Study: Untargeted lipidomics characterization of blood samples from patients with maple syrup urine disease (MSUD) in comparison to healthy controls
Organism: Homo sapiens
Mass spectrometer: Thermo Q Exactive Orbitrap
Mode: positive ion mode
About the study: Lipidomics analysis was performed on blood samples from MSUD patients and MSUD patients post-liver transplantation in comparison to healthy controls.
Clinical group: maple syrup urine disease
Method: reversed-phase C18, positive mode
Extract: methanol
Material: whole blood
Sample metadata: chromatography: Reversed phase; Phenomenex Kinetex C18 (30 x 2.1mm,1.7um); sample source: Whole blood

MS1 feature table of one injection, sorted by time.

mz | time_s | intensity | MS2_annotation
760.583 | 171 | 4.5e8 | C42H83NO8P+
724.525 | 171 | 3.8e7 |
757.620 | 171 | 1.4e7 |
536.164 | 171 | 1.3e7 |
834.598 | 171 | 1.0e7 | C48H85NO8P+
794.603 | 171 | 9.9e6 | PC O-38:5, C46H84NO7P [M+H]+
774.541 | 171 | 3.9e6 | C45H77NO7P+
754.535 | 171 | 1.5e6 | PE 37:4, C42H76NO8P [M+H]+
818.636 | 171 | 1.4e6 |
798.538 | 171 | 1.2e6 |
190.143 | 171 | 7.7e5 |
730.537 | 171 | 6.8e5 |
169.169 | 171 | 4.0e5 |
125.000 | 171 | 3.3e5 |
810.598 | 172 | 1.1e8 | C46H84NO8P [M+H]+
750.541 | 172 | 3.9e7 |
783.635 | 172 | 7.0e6 | SM 40:3;O2, C45H87N2O6P [M+H]+
1478.109 | 172 | 2.2e6 |
692.521 | 172 | 1.5e6 |
701.529 | 172 | 1.2e6 |
1335.847 | 172 | 1.0e6 |
780.587 | 172 | 7.4e5 |
1309.831 | 172 | 4.5e5 |
1353.876 | 172 | 4.5e5 |
786.598 | 174 | 2.6e8 |
718.536 | 174 | 6.6e7 |
809.651 | 174 | 9.3e6 |
836.613 | 174 | 7.5e6 |
789.607 | 174 | 7.0e6 |
745.620 | 174 | 4.4e6 |
748.583 | 174 | 4.3e6 |
1469.072 | 174 | 9.4e5 |
868.652 | 174 | 5.2e5 |
196.647 | 174 | 4.8e5 |
1471.083 | 174 | 2.9e5 |
768.552 | 175 | 6.0e7 |
744.552 | 175 | 3.6e7 |
720.588 | 175 | 1.5e7 | PC O-32:0, C40H82NO7P [M+H]+
774.598 | 175 | 1.3e7 |
794.566 | 175 | 8.8e6 | C45H81NO8P+
